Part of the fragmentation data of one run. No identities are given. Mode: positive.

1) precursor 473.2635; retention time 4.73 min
329.204 11
371.031 17
380.344 100
385.278 27
386.255 8
400.194 8
406.345 6
410.868 14
412.017 7
413.492 7
414.307 7
415.311 8
427.275 14
432.103 8
437.392 17
454.491 21
455.302 49
456.471 12

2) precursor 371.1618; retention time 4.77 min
191.207 4
211.061 7
251.119 30
279.226 9
281.164 6
297.101 100
311.212 18
312.314 5
324.153 8
325.138 29
327.269 11
343.178 74
353.211 16

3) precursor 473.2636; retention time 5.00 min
379.445 27
380.315 100
385.038 9
394.326 5
398.247 6
399.225 5
405.981 10
415.385 11
437.269 5
444.377 4
455.319 24
463.778 8

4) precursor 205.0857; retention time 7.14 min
93.978 8
95.873 8
139.027 9
163.950 9
163.970 10
205.089 100

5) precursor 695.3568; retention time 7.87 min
104.106 8
124.023 7
133.086 17
146.055 6
184.073 64
185.077 10
215.935 7
227.272 7
275.922 7
295.715 7
307.263 100
308.266 66
441.276 7
513.207 6
548.978 7
601.235 7
606.088 6
639.351 40

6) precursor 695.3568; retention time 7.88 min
184.068 13
307.255 46
308.241 23
610.268 4
634.106 5
635.227 5
637.417 6
639.304 34
676.816 15
677.544 63
678.407 100

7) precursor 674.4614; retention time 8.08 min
459.302 7
460.273 12
461.296 7
489.220 5
527.290 14
544.645 15
545.316 100
583.357 22
600.735 24
601.416 96
639.466 32
656.737 24
657.480 65

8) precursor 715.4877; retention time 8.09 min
265.134 15
415.248 39
416.324 14
501.304 29
533.528 15
580.248 16
612.112 19
617.321 22
633.044 15
655.379 57
656.516 19
657.499 61
658.324 100
659.365 15
677.291 23
679.408 49
697.242 62
698.604 72

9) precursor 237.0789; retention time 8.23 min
104.093 49
105.128 5
123.117 5
135.142 10
137.134 5
149.167 6
171.164 10
179.224 6
195.924 4
205.015 6
218.169 4
219.263 100

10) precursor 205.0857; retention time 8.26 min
135.118 100

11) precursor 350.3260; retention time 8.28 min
143.116 5
144.117 5
151.085 8
171.110 100
218.137 93
332.293 12
333.296 60

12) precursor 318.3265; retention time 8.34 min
106.127 10
298.350 10
299.370 100
300.331 8

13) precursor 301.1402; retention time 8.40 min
272.295 100
282.279 43
301.143 73

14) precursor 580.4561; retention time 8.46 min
265.104 5
311.268 9
321.163 100
398.209 39
407.339 5
543.459 5
561.428 20
562.454 15
571.097 7

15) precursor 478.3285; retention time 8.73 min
419.195 100
420.233 5
441.412 11
442.345 4
459.350 21
460.316 23

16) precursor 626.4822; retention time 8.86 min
608.930 11
609.566 100

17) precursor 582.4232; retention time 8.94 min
104.107 11
184.073 18
283.263 100
321.205 7
322.209 8
524.370 11

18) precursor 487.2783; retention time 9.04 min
146.958 83
199.152 17
341.298 100
363.258 13
443.224 37
469.370 14

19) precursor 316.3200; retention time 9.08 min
88.071 25
106.072 100
134.096 15

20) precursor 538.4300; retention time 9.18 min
283.342 39
520.727 11
521.362 100

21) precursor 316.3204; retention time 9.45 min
106.117 100
134.111 17
187.171 93
188.159 42
241.095 13
243.120 11
254.740 18
257.207 29
258.213 13
259.135 12
260.215 15
269.326 10
270.275 25
280.256 21
288.142 14
297.349 69
298.240 100
299.159 68

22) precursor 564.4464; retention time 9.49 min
309.322 30
546.768 11
547.422 100

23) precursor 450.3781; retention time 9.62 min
283.263 100

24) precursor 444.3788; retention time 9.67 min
180.968 11
185.181 100
271.285 14
276.135 9
324.404 70
325.397 38
328.024 12
330.372 12
370.283 10
384.200 29
385.184 19
386.194 25
412.376 12
416.428 26
425.413 25
426.408 49
427.362 62
428.210 13

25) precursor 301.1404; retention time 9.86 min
91.127 7
148.955 5
159.190 5
171.137 5
211.234 8
212.950 10
227.238 9
240.171 37
241.020 31
245.087 45
257.071 11
257.889 5
259.125 18
271.288 11
272.304 100
273.344 5
282.267 65
283.231 76

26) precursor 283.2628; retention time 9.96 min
109.060 4
121.159 4
125.120 5
133.153 10
149.121 5
163.203 7
177.107 16
195.175 5
199.231 7
213.238 5
237.197 4
247.231 41
265.236 100
266.236 31

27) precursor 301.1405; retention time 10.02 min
129.129 8
170.874 13
177.141 7
211.019 8
240.265 27
241.047 37
245.169 37
246.218 11
254.192 13
255.228 26
257.015 20
259.087 35
264.330 8
272.330 56
273.211 39
282.234 100
283.180 92
284.241 24

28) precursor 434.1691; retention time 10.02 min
95.085 4
98.984 4
163.060 14
237.079 100
415.356 24
416.358 13

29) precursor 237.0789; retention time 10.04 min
71.013 6
104.028 60
105.058 8
135.151 5
147.013 5
151.105 15
159.038 8
163.159 5
171.191 7
179.075 8
180.050 5
193.228 8
201.229 5
209.158 6
218.253 9
219.161 100

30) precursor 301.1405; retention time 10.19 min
91.081 11
151.092 11
173.119 11
179.126 10
185.085 16
213.137 13
239.077 11
241.188 24
245.193 48
255.163 33
257.187 23
265.117 12
269.059 10
272.229 30
273.266 22
282.341 78
283.304 100
284.123 14

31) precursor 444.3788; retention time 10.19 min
157.122 4
185.154 100

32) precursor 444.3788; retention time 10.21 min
185.136 100
311.358 4
341.027 5
383.980 4
426.292 12
427.243 5

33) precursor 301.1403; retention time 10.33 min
147.140 16
173.057 11
179.097 9
185.207 11
203.105 28
227.056 16
239.258 10
240.230 27
242.826 12
245.102 18
255.095 27
257.057 8
265.167 9
269.154 15
272.305 32
273.178 20
282.253 100
283.134 83

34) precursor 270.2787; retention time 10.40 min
97.007 8
111.093 6
115.014 7
141.143 7
142.085 11
158.102 11
172.054 10
192.185 6
193.068 6
211.075 8
227.217 5
227.998 9
229.036 6
234.128 12
242.180 7
252.233 100
253.134 27
268.183 7

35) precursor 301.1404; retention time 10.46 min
173.134 8
177.139 6
189.213 11
203.187 7
219.072 7
227.150 6
240.281 21
241.003 14
244.259 6
245.154 26
255.254 9
256.218 4
259.225 10
269.101 7
282.252 100
283.247 75
284.161 6

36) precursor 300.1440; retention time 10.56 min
99.083 4
106.108 6
201.259 4
215.071 8
232.158 7
240.133 8
241.129 6
253.109 6
257.138 6
264.331 11
268.280 73
282.233 100
283.224 36

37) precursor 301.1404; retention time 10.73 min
163.094 14
189.197 62
191.135 19
203.104 60
205.152 13
225.137 11
240.167 53
240.986 48
243.193 13
245.127 60
251.313 19
255.279 22
265.301 12
268.315 100
269.146 25
282.254 49
283.134 57
284.132 34

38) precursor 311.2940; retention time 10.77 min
83.113 6
95.117 6
123.148 9
135.157 12
149.198 7
163.156 7
177.194 5
223.250 4
227.165 5
251.140 5
265.320 16
269.305 4
275.308 18
279.283 41
283.219 7
293.260 49
294.176 5
311.291 100

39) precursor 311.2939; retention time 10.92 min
81.059 7
95.073 7
97.134 6
109.137 7
111.100 6
121.056 5
123.159 5
125.169 4
135.060 9
149.178 6
163.209 5
177.148 4
247.289 13
265.293 9
275.330 5
279.245 9
293.208 15
311.298 100

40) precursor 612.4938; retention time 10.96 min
133.086 6
311.294 73
312.298 100
313.301 79
325.201 19
612.492 33

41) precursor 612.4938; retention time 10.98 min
311.296 12
312.303 16
313.275 13
594.614 13
595.481 100

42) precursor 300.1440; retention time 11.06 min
57.003 10
70.912 11
90.086 40
139.056 8
154.155 13
199.152 16
200.040 11
210.109 25
225.197 13
231.274 10
240.071 35
243.221 4
259.031 14
272.264 69
281.204 6
282.286 100
283.278 95
284.022 4

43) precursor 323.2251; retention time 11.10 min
108.997 6
131.015 6
165.083 10
179.224 7
193.137 7
207.175 7
211.165 12
235.233 9
249.272 6
263.299 10
265.200 10
266.292 9
277.280 22
287.280 18
291.169 9
304.282 16
305.234 100
306.097 13

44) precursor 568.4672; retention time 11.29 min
311.251 6
312.298 8
338.229 42
429.328 4
430.311 10
476.302 100
550.325 58
551.367 28

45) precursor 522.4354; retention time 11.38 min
311.398 23
504.805 16
505.409 100

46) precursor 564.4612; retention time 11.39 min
270.275 100
321.179 21
546.490 42
547.347 7

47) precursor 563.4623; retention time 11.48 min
270.245 34
406.435 12
434.442 8
446.454 8
450.309 9
463.066 7
464.271 8
477.685 6
503.153 14
505.417 13
506.409 13
507.461 9
517.610 7
526.555 28
527.398 12
544.490 100
545.431 69
546.446 23

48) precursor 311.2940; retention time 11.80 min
123.127 4
135.119 7
139.057 4
181.089 4
261.224 4
268.311 100
275.294 17
276.292 4
279.306 24
293.192 46
294.200 39

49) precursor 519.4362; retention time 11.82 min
280.251 10
281.294 7
300.722 9
399.128 9
415.126 6
435.078 7
436.674 7
455.485 12
459.177 21
461.355 22
463.385 11
469.475 7
477.241 16
487.549 12
489.157 12
500.832 36
501.480 100
502.339 11

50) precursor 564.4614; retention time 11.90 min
270.265 100
321.194 28
382.229 6
546.439 46

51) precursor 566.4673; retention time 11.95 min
270.280 58
271.283 59
272.286 6
321.207 14
322.210 19
323.213 3
547.457 15
548.461 4
564.460 6
566.469 100

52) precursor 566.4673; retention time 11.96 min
321.366 28
322.313 34
547.467 100
548.442 14

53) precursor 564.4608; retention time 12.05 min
270.251 100
321.179 21
546.428 38

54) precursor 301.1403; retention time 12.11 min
245.078 1
301.142 100

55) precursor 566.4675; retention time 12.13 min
270.279 61
271.283 60
272.286 4
321.206 17
322.210 22
383.262 4
547.456 18
548.459 3
566.469 100

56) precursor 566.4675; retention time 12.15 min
270.329 100
271.282 96
272.268 9
321.218 21
322.189 28
383.258 6
547.482 69
548.464 20

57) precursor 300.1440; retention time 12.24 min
170.193 24
187.230 32
199.060 13
225.093 11
226.163 27
239.192 17
240.086 61
241.038 18
243.203 43
247.114 27
255.216 17
258.105 14
261.888 16
268.206 19
271.145 13
281.350 22
282.203 93
283.268 100

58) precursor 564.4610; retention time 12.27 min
270.256 100
321.201 31
382.211 8
546.414 46

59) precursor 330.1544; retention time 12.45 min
186.168 44
204.219 30
209.180 13
210.174 12
217.186 25
239.107 12
244.956 26
267.057 12
268.317 13
269.157 15
270.238 39
272.016 19
284.153 18
285.180 16
311.312 59
312.165 100
313.170 92
320.755 12

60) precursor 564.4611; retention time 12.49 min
270.253 100
321.177 30
382.215 4
546.421 45
564.456 88

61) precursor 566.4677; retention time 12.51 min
270.280 50
271.283 54
272.286 5
321.207 16
322.210 21
323.213 3
382.259 2
383.263 4
547.457 14
548.461 4
564.448 2
566.469 100

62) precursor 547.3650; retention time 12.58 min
221.117 4
255.243 6
265.143 6
321.206 100
322.209 20
364.248 22
365.251 4

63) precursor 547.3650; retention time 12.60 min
265.128 9
293.206 5
321.181 100
322.243 26
364.202 17
511.293 4
528.415 21
529.398 50
530.433 29

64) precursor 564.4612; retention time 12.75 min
265.175 5
270.233 100
271.262 6
321.153 15
508.362 23
518.461 10
545.509 8
546.393 50
547.314 20

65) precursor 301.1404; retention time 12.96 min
135.034 18
161.103 28
171.052 79
185.187 16
189.048 50
198.074 12
217.276 14
231.095 14
240.157 74
240.949 25
245.206 57
255.223 70
257.205 19
269.227 14
271.060 28
272.289 53
283.244 100
284.070 46

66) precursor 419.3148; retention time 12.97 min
71.039 13
85.087 34
113.072 6
127.089 92
141.081 6
148.971 10
261.097 7
275.085 100
289.088 7
293.121 47

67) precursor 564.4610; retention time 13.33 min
270.288 38
507.569 6
508.402 100
546.478 12

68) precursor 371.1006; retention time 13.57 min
149.045 7
266.999 100
281.051 14
285.010 91
299.062 5
339.039 5
355.070 100

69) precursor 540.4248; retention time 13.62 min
270.245 100
297.192 11
522.498 7
523.366 7

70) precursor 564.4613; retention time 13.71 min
265.178 8
270.233 100
508.328 25
546.412 16

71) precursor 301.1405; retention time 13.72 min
99.018 7
109.044 6
169.066 6
170.979 32
173.207 7
197.103 11
201.219 17
213.186 9
240.266 40
241.078 60
242.029 30
245.139 37
254.215 7
258.921 28
269.187 17
273.124 6
283.246 100
284.355 38

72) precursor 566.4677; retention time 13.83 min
221.117 13
222.121 8
265.144 13
266.147 11
270.279 94
271.282 100
272.286 7
509.403 23
510.406 4
547.456 10
566.469 76

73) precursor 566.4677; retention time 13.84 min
265.139 8
266.139 8
270.281 92
271.253 100
272.233 9
508.422 5
509.422 32
510.422 7
547.448 24
548.446 7
566.468 13

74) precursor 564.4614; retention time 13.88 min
265.095 8
270.274 100
508.395 24
546.426 15

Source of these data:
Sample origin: Homo sapiens
Preparation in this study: Modified Folch chloroform/methanol extraction of 25 µL plasma; reversed-phase CSH C18 LC with positive ESI on an LTQ Orbitrap Velos; Agilent 6560 IM-QTOF also used.
Run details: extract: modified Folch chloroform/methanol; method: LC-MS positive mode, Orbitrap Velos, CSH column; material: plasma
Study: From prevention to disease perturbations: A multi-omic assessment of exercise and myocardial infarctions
